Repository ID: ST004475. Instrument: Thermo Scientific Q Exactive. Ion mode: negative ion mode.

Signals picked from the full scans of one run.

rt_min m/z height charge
11.73 155.874 5.0e4 -
11.73 83.001 4.0e4 -
11.74 140.964 1.7e5 -
11.74 156.999 7.4e4 -
11.74 96.939 6.1e4 -
11.74 115.004 4.4e4 -
11.74 105.955 4.2e4 -
11.76 136.863 4.0e4 -
11.79 83.049 4.5e4 -
11.79 98.974 3.8e4 -
11.87 140.963 1.8e5 -
11.88 96.939 6.5e4 -
11.89 141.071 1.3e5 -
11.89 105.955 3.8e4 -
11.89 98.974 3.7e4 -
11.92 123.989 3.6e4 -
11.93 140.963 1.9e5 -
11.93 83.001 4.7e4 -
11.97 105.955 4.3e4 -
12.00 141.071 1.8e5 -
12.00 97.000 6.0e4 -
12.08 141.071 1.7e5 -
12.09 148.907 5.6e4 -
12.09 105.955 4.7e4 -
12.10 98.974 3.5e4 -
12.14 146.966 3.4e5 -
12.15 141.071 1.8e5 -
12.16 98.974 3.3e4 -
12.17 96.939 5.5e4 -
12.22 143.991 7.0e4 -
12.22 105.955 4.2e4 -
12.27 156.999 7.8e4 -
12.27 98.974 3.4e4 -
12.28 140.964 1.8e5 -
12.31 98.974 3.4e4 -
12.33 83.001 4.6e4 -
12.34 105.955 4.4e4 -
12.35 140.963 1.9e5 -
12.35 217.108 3.1e4 -
12.36 97.000 6.4e4 -
12.38 156.999 7.0e4 -
12.39 277.129 5.2e4 -
12.41 141.071 2.1e5 -
12.41 115.004 5.2e4 -
12.44 105.955 4.8e4 -
12.45 180.924 5.2e4 -
12.45 291.145 3.4e4 -
12.46 141.071 2.4e5 -
12.46 140.963 1.1e5 -
12.46 156.999 7.2e4 -
12.46 97.000 6.7e4 -
12.46 83.049 5.6e4 -
12.47 223.020 1.8e5 -
12.47 116.036 1.1e5 -
12.47 130.051 7.5e4 -
12.47 127.997 7.2e4 -
12.47 115.004 5.5e4 -
12.47 158.082 5.0e4 -
12.47 119.077 4.7e4 -
12.47 77.015 4.2e4 -
12.49 96.939 6.4e4 -
12.50 260.976 1.1e5 -
12.50 289.129 3.7e4 -
12.53 140.963 2.1e5 -
12.53 282.958 1.1e5 -
12.53 245.103 4.0e4 -
12.55 203.093 3.7e4 -
12.56 217.108 3.2e4 -
12.57 200.955 3.3e4 -
12.58 156.999 7.3e4 -
12.59 96.939 6.5e4 -
12.60 141.070 1.9e5 -
12.61 177.077 4.9e4 -
12.63 130.061 1.7e5 -
12.64 99.047 3.8e4 -
12.65 83.001 3.9e4 -
12.66 156.999 8.4e4 -
12.68 148.907 6.8e4 -
12.69 141.070 1.4e5 -
12.70 136.863 4.1e4 -
12.73 140.963 2.1e5 1
12.73 204.971 6.1e4 -
12.73 83.001 4.6e4 -
12.73 217.108 3.4e4 -
12.73 189.077 3.3e4 -
12.74 202.026 3.9e4 -
12.77 131.035 9.3e4 -
12.77 83.049 4.3e4 -
12.78 105.955 6.2e4 -
12.78 246.981 5.7e4 -
12.78 299.006 3.1e4 -
12.80 205.072 6.3e4 -
12.81 161.046 1.2e5 -
12.82 191.056 7.6e4 -
12.85 117.020 3.5e5 -
12.85 148.907 5.3e4 -
12.85 132.982 3.8e4 -
12.86 115.004 8.9e4 -
12.87 143.916 1.4e5 -
12.87 177.040 5.8e4 -
12.88 99.926 1.9e5 -
12.90 96.976 8.7e4 -
12.92 203.056 3.7e4 -
12.93 98.972 4.6e4 -
12.93 189.040 4.3e4 -
12.94 136.892 5.2e4 -
12.94 175.025 4.7e4 -
12.94 171.911 3.4e4 -
12.95 96.939 8.0e4 -
12.97 97.000 8.8e4 -
12.97 117.929 8.7e4 -
12.98 140.963 1.5e5 -
12.98 115.921 4.1e4 -
12.99 156.999 9.5e4 -
12.99 154.940 3.1e4 -
13.00 158.939 2.3e5 -
13.00 134.895 1.7e5 -
13.00 294.993 4.4e4 -
13.00 196.976 4.2e4 -
13.00 236.953 3.4e4 -
13.01 159.939 5.8e4 -
13.01 195.906 4.9e4 -
13.01 114.934 4.3e4 -
13.02 111.009 1.9e5 -
13.03 160.936 1.1e5 -
13.03 196.895 5.3e4 -
13.03 260.892 4.0e4 -
13.05 97.000 9.2e4 -
13.06 140.963 1.5e5 -
13.06 96.939 1.1e5 -
13.07 336.888 4.9e4 -
13.08 176.936 9.6e4 -
13.09 141.071 1.6e5 -
13.09 97.000 1.1e5 -
13.09 105.955 4.2e4 -
13.09 155.063 3.5e4 -
13.09 78.981 3.3e4 -
13.11 179.038 3.0e5 -
13.11 174.947 2.0e5 -
13.12 96.939 1.1e5 -
13.12 98.974 6.8e4 -
13.12 314.906 5.3e4 -
13.12 78.936 3.3e4 -
13.13 194.946 2.3e5 -
13.13 159.965 7.5e4 -
13.15 156.999 1.0e5 -
13.20 158.082 6.3e4 -
13.20 269.212 6.3e4 -
13.20 172.098 5.6e4 -
13.20 271.228 4.7e4 -
13.22 140.964 1.4e5 -
13.22 96.939 8.7e4 -
13.22 99.047 4.7e4 -
13.30 117.056 3.1e5 -
13.30 116.036 2.5e5 -
13.30 130.061 2.3e5 -
13.30 140.963 1.9e5 -
13.30 130.051 1.6e5 -
13.30 92.035 9.9e4 -
13.30 144.067 9.7e4 -
13.30 145.087 9.0e4 -
13.30 158.082 8.1e4 -
13.30 118.051 7.9e4 -
13.30 124.052 7.3e4 -
13.30 83.001 5.8e4 -
13.30 120.988 5.7e4 -
13.30 165.038 5.4e4 -
13.30 127.015 5.2e4 -
13.30 124.040 4.8e4 -
13.30 153.017 4.7e4 -
13.30 116.973 4.5e4 -
13.30 129.077 4.3e4 -
13.30 121.073 4.2e4 -
13.30 83.050 4.0e4 -
13.30 88.998 3.8e4 -
13.30 141.030 3.4e4 -
13.30 165.078 3.2e4 -
13.30 196.073 3.2e4 -
13.30 255.197 3.2e4 -
13.32 141.071 1.5e5 -
13.41 156.999 1.1e5 -
13.42 171.139 9.6e4 -
13.44 140.963 1.6e5 -
13.44 115.004 3.8e4 -
13.52 105.955 4.0e4 -
13.53 141.071 1.6e5 -
13.53 155.064 3.7e4 -
13.54 97.000 6.8e4 -
13.61 140.963 1.5e5 -
13.66 141.071 1.4e5 -
13.66 97.001 5.4e4 -
13.66 105.955 3.5e4 -
13.68 140.963 1.6e5 -
13.68 96.939 6.3e4 -
13.68 154.940 3.7e4 -
13.77 141.070 1.6e5 -
13.77 97.000 5.9e4 -
13.78 98.974 3.5e4 -
13.82 176.984 3.1e4 -
13.87 97.001 4.8e4 -
